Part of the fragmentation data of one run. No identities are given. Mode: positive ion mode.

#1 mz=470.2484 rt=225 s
strong (>30%): 347.170 182.090
medium (5-30%): 348.173 180.102 168.077 156.077 170.091 120.080 303.174 468.308

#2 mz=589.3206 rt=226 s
strong (>30%): 589.312
medium (5-30%): 586.304 587.312 89.058
weak (<5%): 180.101 586.804 133.086 287.150 95.051 586.054

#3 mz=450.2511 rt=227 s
strong (>30%): 447.238 180.102 447.730 86.096 246.110 448.208 448.728 318.123 166.088 133.086

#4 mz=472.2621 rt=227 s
strong (>30%): 347.171 182.093
medium (5-30%): 348.174 168.075 180.100 329.163 470.238 124.086 120.080 136.087

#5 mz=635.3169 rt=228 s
strong (>30%): 343.165
medium (5-30%): 344.169 633.338 635.310
weak (<5%): 511.234 510.224 466.232 180.101 467.237 512.231

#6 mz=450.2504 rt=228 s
strong (>30%): 450.245
medium (5-30%): 447.238 180.101
weak (<5%): 126.092 448.170 306.203 447.732 188.069 89.058 301.157

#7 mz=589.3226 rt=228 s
strong (>30%): 586.302 133.086 89.060 586.809 180.101
medium (5-30%): 229.160 120.080 86.096 175.099 287.145

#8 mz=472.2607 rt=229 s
strong (>30%): 347.171 168.077
medium (5-30%): 348.174 345.176 182.094 180.102 286.164 344.167 124.086 272.140

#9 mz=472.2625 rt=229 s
strong (>30%): 347.173 345.179 182.091 344.171
medium (5-30%): 180.102 168.075 348.175 286.165 136.086 183.097

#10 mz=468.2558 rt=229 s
strong (>30%): 344.173 345.178
medium (5-30%): 343.162 285.159 347.170 466.290 468.254 110.070 420.291 156.078

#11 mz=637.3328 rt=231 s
strong (>30%): 344.172 343.166 637.326
medium (5-30%): 469.258 345.178 633.840 512.239 634.345 470.264 513.238

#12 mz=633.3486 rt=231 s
strong (>30%): 633.339
medium (5-30%): 630.326 344.171 469.257 343.163 630.826 133.086
weak (<5%): 177.111 631.336 512.236

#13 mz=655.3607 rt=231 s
strong (>30%): 652.339 263.138 653.333 653.280 180.100
medium (5-30%): 652.833 652.739 303.171 637.289 652.248

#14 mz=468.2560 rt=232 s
strong (>30%): 344.173 345.176
medium (5-30%): 285.160 343.165 110.071 156.077 468.252 180.100
weak (<5%): 272.144 286.165

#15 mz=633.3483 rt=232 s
strong (>30%): 630.332 630.832
medium (5-30%): 631.336 133.085 243.121 187.102 180.104 543.090 617.380 512.235

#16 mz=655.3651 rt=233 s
strong (>30%): 652.339 652.847
medium (5-30%): 653.344 133.087 303.171 86.098 180.102 301.154 177.112 311.087

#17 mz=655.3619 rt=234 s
strong (>30%): 652.346 653.344 652.847
medium (5-30%): 653.848 89.059 333.065 177.112 311.081 293.187 305.161

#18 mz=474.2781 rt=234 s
strong (>30%): 182.092
medium (5-30%): 346.184 136.086 272.139 183.097 180.101 170.092 166.086 345.183 273.146

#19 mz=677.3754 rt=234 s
strong (>30%): 677.366
medium (5-30%): 674.373 674.875 133.086 431.187 675.360 333.057 311.079 674.318 666.881

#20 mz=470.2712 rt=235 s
strong (>30%): 345.180 110.071 344.173 156.077 182.092
medium (5-30%): 346.181 180.101 166.084 285.159 136.088

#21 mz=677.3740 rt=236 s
strong (>30%): 677.364
medium (5-30%): 674.357 674.861 133.086
weak (<5%): 675.357 177.110 89.060 675.850 331.178 481.257

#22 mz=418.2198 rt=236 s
strong (>30%): 294.136
medium (5-30%): 295.137 235.122 120.080 180.104 250.138
weak (<5%): 249.144 234.114 132.083 207.118

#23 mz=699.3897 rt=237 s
strong (>30%): 696.364 133.089 697.369 696.874 644.010 229.157
medium (5-30%): 177.113 262.133 697.299 697.244

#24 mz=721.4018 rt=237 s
strong (>30%): 423.264 213.122 510.303 719.383 303.173 424.270 491.255
medium (5-30%): 161.122 710.694 511.315

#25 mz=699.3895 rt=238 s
strong (>30%): 699.379
medium (5-30%): 696.374 696.874 644.011 133.086 177.113 89.059
weak (<5%): 180.097 697.359 622.023

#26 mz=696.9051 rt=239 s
strong (>30%): 133.085 177.110 89.061 221.140 303.176 283.176 287.145 572.446 416.250 305.165

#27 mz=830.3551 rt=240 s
strong (>30%): 180.101 303.168
medium (5-30%): 528.179 304.173 403.091 530.177 529.177 181.105 166.088 299.136

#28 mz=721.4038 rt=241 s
strong (>30%): 718.381 423.256 719.388 472.206 133.087 213.122 596.289 601.266 178.093 718.886

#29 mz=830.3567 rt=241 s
strong (>30%): 180.102 303.171
medium (5-30%): 528.179 305.187 347.161 403.091 529.179 181.105 304.177 288.924

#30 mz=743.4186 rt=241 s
strong (>30%): 740.389 740.902 622.021 177.111 180.104 303.161 732.915 133.088 741.391 229.152

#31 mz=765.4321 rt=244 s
strong (>30%): 303.171 762.902 133.087 644.012 763.396 763.925 762.397 177.111 636.302 744.215

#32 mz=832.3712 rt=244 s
strong (>30%): 180.102 303.169
medium (5-30%): 528.178 305.184 529.179 403.091 304.174 530.185 181.105 306.191

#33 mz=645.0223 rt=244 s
strong (>30%): 502.250 645.019 627.340 180.101 303.173 607.323 625.320 500.236
medium (5-30%): 590.313 609.328

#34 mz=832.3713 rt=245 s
strong (>30%): 180.101 303.170 528.176
medium (5-30%): 403.092 181.106 304.174 305.186 530.193 404.094 529.189

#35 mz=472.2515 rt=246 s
strong (>30%): 180.102
medium (5-30%): 181.104 347.160 303.170 345.144 168.065 124.075
weak (<5%): 348.163 125.079

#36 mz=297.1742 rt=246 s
strong (>30%): 285.159 124.075 125.084 126.090 164.071 83.085
medium (5-30%): 180.100 283.145 110.059 271.143

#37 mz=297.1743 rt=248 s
strong (>30%): 124.074 285.161 125.084 126.090 83.086 110.059 164.070
medium (5-30%): 225.140 283.142 271.143

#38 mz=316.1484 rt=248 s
strong (>30%): 125.083 126.091 124.075 110.059
medium (5-30%): 83.083 96.080 224.059 106.064 196.081 111.065

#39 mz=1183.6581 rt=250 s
strong (>30%): 591.317 595.347
medium (5-30%): 592.320 593.330 596.352
weak (<5%): 594.333 1180.608 615.317

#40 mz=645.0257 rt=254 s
strong (>30%): 303.169 255.212 502.255 278.140 643.294 304.167 609.320

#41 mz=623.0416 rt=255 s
strong (>30%): 540.007 623.033 477.989
medium (5-30%): 558.015 393.971 455.988 475.993 541.010 331.954 413.976

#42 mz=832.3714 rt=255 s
strong (>30%): 180.101 303.171
medium (5-30%): 530.193 181.106 305.185 304.173 528.180 531.201 403.094
weak (<5%): 306.188

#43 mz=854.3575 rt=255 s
strong (>30%): 552.178
medium (5-30%): 553.184 425.079 550.163 180.101 554.181 305.188 551.166 303.171 168.102

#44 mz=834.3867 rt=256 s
strong (>30%): 180.102
medium (5-30%): 530.196 303.170 305.186 431.280 181.105 531.200 304.172
weak (<5%): 429.259 306.193

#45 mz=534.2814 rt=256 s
strong (>30%): 447.243 429.232 465.253 483.263 411.220 448.247
medium (5-30%): 430.236 511.258 484.265 466.260

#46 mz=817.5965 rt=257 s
strong (>30%): 373.274 355.264 356.264 374.276
medium (5-30%): 337.256 180.100 375.280 313.217
weak (<5%): 391.282 409.182

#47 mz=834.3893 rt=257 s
strong (>30%): 180.102
medium (5-30%): 305.185 530.198 181.105 303.170 531.201
weak (<5%): 306.189 431.282 532.198 126.093

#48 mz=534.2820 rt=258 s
strong (>30%): 447.241 429.230 465.252 483.258 430.234 448.243
medium (5-30%): 411.222 466.254 511.259 484.269

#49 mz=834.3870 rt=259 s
strong (>30%): 180.102
medium (5-30%): 305.185 530.199 181.104 303.171
weak (<5%): 531.180 306.191 532.191 107.073 594.348

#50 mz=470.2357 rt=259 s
strong (>30%): 345.146
medium (5-30%): 346.149 180.100 159.115 347.146
weak (<5%): 157.101 287.201 284.134 133.066 309.118

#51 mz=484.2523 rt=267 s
strong (>30%): 359.160
medium (5-30%): 180.101 331.164 358.152 271.142 360.163 166.085 194.081 164.070 332.162

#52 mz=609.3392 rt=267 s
strong (>30%): 180.102 303.170
medium (5-30%): 181.106 304.172 124.076 182.080
weak (<5%): 484.249 301.154 317.149 166.087

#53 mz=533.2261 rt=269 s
strong (>30%): 443.142 425.134
medium (5-30%): 172.943 136.920 195.959 444.144 363.183 426.136 142.942 154.932

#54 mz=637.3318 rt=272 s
strong (>30%): 180.102 303.169 347.161
medium (5-30%): 181.104 468.247 343.166 304.176 348.165 168.064 329.149

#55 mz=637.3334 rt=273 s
strong (>30%): 180.101 303.171 347.160
medium (5-30%): 468.249 331.161 344.173 304.174 348.160 343.169 181.105

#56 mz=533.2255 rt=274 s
strong (>30%): 465.252 447.240 483.261 448.242
medium (5-30%): 466.252 484.266 429.234 142.936 411.222 393.210

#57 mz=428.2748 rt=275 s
strong (>30%): 355.262
medium (5-30%): 356.266 373.275 413.273 337.251 173.130 213.164
weak (<5%): 411.228 247.171 338.265

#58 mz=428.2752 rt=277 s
strong (>30%): 355.265 428.273
medium (5-30%): 356.272 385.189 180.099 168.104 313.220 304.177 146.026 207.137

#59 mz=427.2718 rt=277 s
strong (>30%): 427.269
medium (5-30%): 355.265 353.246 354.250 371.251 299.136 356.273 224.167 389.269 166.087

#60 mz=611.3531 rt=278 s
strong (>30%): 180.103
medium (5-30%): 181.105 303.168 355.263 287.134 343.162 509.187 213.969 166.086 199.153

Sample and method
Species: Homo sapiens
Instrument: maXis
Study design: Untargeted metabolomics of human fecal samples from people with inflammatory bowel disease (Crohn's disease, ulcerative colitis) and healthy people, to relate metabolite profiles to disease group and severity. Runs include extraction blanks, no-injection blanks and standard mixes.
Preparation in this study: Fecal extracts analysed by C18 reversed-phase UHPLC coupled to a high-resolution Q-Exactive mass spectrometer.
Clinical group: healthy
Material: feces
Project: IBD Severity Part 2 Human Samples
Repository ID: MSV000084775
